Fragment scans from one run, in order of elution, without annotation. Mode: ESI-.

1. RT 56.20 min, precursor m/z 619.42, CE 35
# 15-100%
397.20	458.12	464.90	482.71	483.86	529.92	534.28	537.85	549.42	550.46	551.68	560.58	562.20	571.82	573.01	573.91	574.85	601.48

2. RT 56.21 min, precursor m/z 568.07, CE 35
# 15-100%
207.01	347.76	506.25
# 0-15%
218.92	304.04	309.02	348.75	432.72	500.67	504.13	505.44	507.30	508.99	521.59

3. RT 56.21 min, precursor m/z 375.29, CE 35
# 15-100%
290.89	305.91	306.91	316.70	328.66	329.88	330.88	331.88	357.60
# 0-15%
161.10	218.95	285.78	288.90	318.94	339.08	347.79	356.24	375.37

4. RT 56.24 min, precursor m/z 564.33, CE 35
# 15-100%
504.17	505.24

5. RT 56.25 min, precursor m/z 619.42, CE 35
# 15-100%
331.09	371.46	463.10	467.25	482.51	483.60	530.24	534.37	535.64	551.95	552.99	561.34	571.89	573.77	574.84	579.56	599.80	601.18

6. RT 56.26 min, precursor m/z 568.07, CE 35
# 15-100%
207.03	304.03	347.86	506.19
# 0-15%
348.65	498.46	504.05	505.20	507.18	510.59	521.86	522.79	534.26	549.64

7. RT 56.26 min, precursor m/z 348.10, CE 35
# 15-100%
207.02	290.83	303.99	305.02
# 0-15%
208.08	291.97	292.87

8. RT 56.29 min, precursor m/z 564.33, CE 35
# 15-100%
504.20	505.18

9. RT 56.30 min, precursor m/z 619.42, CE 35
# 15-100%
464.76	482.84	483.82	550.61	551.64	571.59	572.86	573.76	574.43	591.45
# 0-15%
311.06	355.11	391.35	393.85	463.09	481.95	537.69	562.38

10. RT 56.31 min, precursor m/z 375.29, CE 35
# 15-100%
290.95	328.68	330.13	330.84	332.84	375.24
# 0-15%
229.11	231.70	275.98	284.92	290.07	306.13	306.85	315.40	316.72	331.94	356.04	372.07

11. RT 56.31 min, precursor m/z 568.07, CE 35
# 15-100%
207.02	304.05	347.94	506.34
# 0-15%
218.78	484.67	499.34	500.58	504.25	505.71	507.23	508.04	508.69	510.86	520.51	521.35	549.22

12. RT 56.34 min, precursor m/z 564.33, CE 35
# 15-100%
504.15	505.18

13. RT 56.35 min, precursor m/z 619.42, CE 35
# 15-100%
269.60	381.81	395.98	464.86	483.35	484.02	495.16	516.28	533.27	549.48	550.87	551.61	552.64	571.81	572.75	573.71
# 0-15%
554.91	600.93

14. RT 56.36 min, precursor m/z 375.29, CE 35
# 15-100%
316.76	328.69	329.68	330.76	332.72	357.70	375.34
# 0-15%
190.94	286.65	289.80	290.99	302.87	306.01	308.02	319.09	331.78	355.06	359.31

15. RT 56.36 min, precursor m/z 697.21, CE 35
# 15-100%
348.01	538.13	593.09	599.40	619.01	638.59	650.18	653.00
# 0-15%
304.06	451.67	556.90	582.06	593.99	600.56	601.60	637.09	640.84	649.36

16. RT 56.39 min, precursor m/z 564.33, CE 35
# 15-100%
504.20	505.17

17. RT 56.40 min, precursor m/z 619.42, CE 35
# 15-100%
483.51	484.55	549.67	550.95	551.77	562.83	571.72	572.72	573.66
# 0-15%
255.28	349.97	364.90	369.31	437.57	456.61	567.10	587.41	597.11

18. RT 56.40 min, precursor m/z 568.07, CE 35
# 15-100%
206.98	304.09	347.88	506.36
# 0-15%
349.07	505.67	507.44	508.73	521.00	521.61	524.27

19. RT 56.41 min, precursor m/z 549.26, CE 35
# 15-100%
160.91	218.92	480.24	502.71	503.83	504.80
# 0-15%
266.08	365.05	375.07	413.92	415.90	475.63	492.97	501.83	506.18	506.88	530.51	531.72

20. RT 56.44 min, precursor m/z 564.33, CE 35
# 15-100%
504.22	505.18

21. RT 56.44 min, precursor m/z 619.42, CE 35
# 15-100%
206.97	208.47	209.16	348.97	349.79	461.34	463.01	464.73	466.53	531.71	536.51	549.36	549.96	551.67	562.14	573.87	574.99	588.99

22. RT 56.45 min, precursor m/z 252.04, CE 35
# 15-100%
131.92	207.97	223.03	224.01	252.10
# 0-15%
195.07	196.00	209.14	225.10

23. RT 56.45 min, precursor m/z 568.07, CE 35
# 15-100%
206.95	304.08	347.75	506.14
# 0-15%
218.89	348.93	499.90	507.18	508.63	520.74	521.53	522.19	523.16	524.18

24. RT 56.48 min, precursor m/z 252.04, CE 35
# 15-100%
132.02	207.93	222.94	223.97	251.98
# 0-15%
195.05	196.06	208.97	225.11

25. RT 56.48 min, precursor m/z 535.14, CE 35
# 15-100%
267.03

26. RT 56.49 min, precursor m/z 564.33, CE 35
# 15-100%
504.21	505.23

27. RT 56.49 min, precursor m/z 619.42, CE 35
# 15-100%
209.15	305.44	306.12	347.69	348.87	349.90	361.05	415.68	482.82	483.69	527.98	550.78	551.84	552.81	571.78	573.24	573.92	576.66

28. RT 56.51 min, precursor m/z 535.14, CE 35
# 15-100%
267.05

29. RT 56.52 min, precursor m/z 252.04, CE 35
# 15-100%
131.93	208.03	223.01	224.04	251.95
# 0-15%
195.10	196.10	196.97	207.03	209.03	224.98

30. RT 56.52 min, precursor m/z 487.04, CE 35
# 15-100%
160.95	218.88	267.07
# 0-15%
416.94	417.80	418.68

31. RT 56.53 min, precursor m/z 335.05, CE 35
# 15-100%
267.03	267.96

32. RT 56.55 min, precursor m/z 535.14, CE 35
# 15-100%
266.99

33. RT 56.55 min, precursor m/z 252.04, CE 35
# 15-100%
132.02	208.02	223.03	224.02	252.09
# 0-15%
195.05	196.10	197.02	209.11	225.03

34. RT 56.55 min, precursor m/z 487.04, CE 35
# 15-100%
160.94	218.88	267.00
# 0-15%
418.61

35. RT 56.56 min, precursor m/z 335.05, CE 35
# 15-100%
267.02	267.98

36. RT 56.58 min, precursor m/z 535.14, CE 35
# 15-100%
267.00

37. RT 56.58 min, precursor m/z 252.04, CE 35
# 15-100%
208.01	223.01	224.03	251.97
# 0-15%
132.03	195.03	196.06	209.05	225.07

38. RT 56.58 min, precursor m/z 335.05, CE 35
# 15-100%
267.07	268.05

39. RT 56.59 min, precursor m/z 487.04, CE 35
# 15-100%
160.88	218.85	266.94

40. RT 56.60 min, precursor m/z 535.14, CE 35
# 15-100%
266.96

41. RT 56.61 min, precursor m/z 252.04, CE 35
# 15-100%
132.04	207.96	223.00	224.03	252.00
# 0-15%
195.05	196.16	209.13	225.08

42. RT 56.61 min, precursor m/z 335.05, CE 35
# 15-100%
267.01	267.99

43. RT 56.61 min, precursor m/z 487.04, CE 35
# 15-100%
160.90	218.87	266.97

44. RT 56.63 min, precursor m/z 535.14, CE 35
# 15-100%
266.97

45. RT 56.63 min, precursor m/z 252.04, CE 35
# 15-100%
131.97	207.97	223.02	224.04	251.95
# 0-15%
195.02	196.07	209.08	225.05

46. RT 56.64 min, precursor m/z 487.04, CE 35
# 15-100%
160.90	218.90	267.01

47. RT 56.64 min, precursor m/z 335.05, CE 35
# 15-100%
266.99	267.99

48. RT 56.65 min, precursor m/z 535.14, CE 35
# 15-100%
267.02

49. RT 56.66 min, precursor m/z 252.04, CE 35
# 15-100%
131.88	207.95	208.95	222.90	223.97	252.09
# 0-15%
132.77	194.98	195.98	225.01

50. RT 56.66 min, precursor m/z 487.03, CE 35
# 15-100%
160.86	218.88	267.01

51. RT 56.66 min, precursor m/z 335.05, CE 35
# 15-100%
266.97	268.00

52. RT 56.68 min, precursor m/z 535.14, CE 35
# 15-100%
267.02

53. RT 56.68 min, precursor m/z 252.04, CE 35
# 15-100%
132.01	207.99	223.03	224.02	252.00
# 0-15%
134.97	195.03	196.07	209.01	225.06

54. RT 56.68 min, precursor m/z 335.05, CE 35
# 15-100%
266.99	267.97

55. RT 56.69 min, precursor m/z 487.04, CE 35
# 15-100%
160.95	218.88	267.04

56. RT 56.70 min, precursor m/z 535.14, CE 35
# 15-100%
266.94

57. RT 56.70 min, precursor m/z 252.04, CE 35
# 15-100%
132.03	208.01	223.00	223.99	251.98
# 0-15%
195.02	196.16	207.10	209.14	225.13

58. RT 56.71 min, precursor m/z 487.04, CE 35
# 15-100%
160.89	218.88	266.98

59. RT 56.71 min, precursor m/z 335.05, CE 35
# 15-100%
267.07
# 0-15%
268.06

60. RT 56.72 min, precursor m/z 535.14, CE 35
# 15-100%
266.96

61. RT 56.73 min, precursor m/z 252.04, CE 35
# 15-100%
131.89	207.99	222.94	223.97	251.92
# 0-15%
132.99	195.09	196.02	209.02	210.02	225.07

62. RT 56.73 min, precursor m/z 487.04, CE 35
# 15-100%
160.98	218.84	267.01

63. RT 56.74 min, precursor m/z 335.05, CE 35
# 15-100%
266.99
# 0-15%
267.99

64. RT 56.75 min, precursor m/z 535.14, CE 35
# 15-100%
266.99

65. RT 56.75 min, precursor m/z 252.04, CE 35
# 15-100%
208.00	222.95	223.96	251.94
# 0-15%
131.99	133.00	195.05	196.04	207.35	209.11	225.03

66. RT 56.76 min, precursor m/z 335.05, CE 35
# 15-100%
267.08	268.03

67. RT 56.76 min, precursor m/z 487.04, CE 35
# 15-100%
160.95	218.89	267.00

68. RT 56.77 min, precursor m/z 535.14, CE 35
# 15-100%
267.03

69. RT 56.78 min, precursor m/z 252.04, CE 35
# 15-100%
131.94	207.99	222.94	223.94	252.00
# 0-15%
195.08	196.09	209.03	209.86	224.87

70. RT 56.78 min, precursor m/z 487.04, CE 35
# 15-100%
160.91	218.89	266.98

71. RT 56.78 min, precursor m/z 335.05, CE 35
# 15-100%
266.99
# 0-15%
267.98

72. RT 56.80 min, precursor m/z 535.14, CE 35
# 15-100%
267.03

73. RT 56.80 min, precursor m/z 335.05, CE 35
# 15-100%
267.03	267.97

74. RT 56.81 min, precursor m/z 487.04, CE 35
# 15-100%
160.97	218.85	267.03
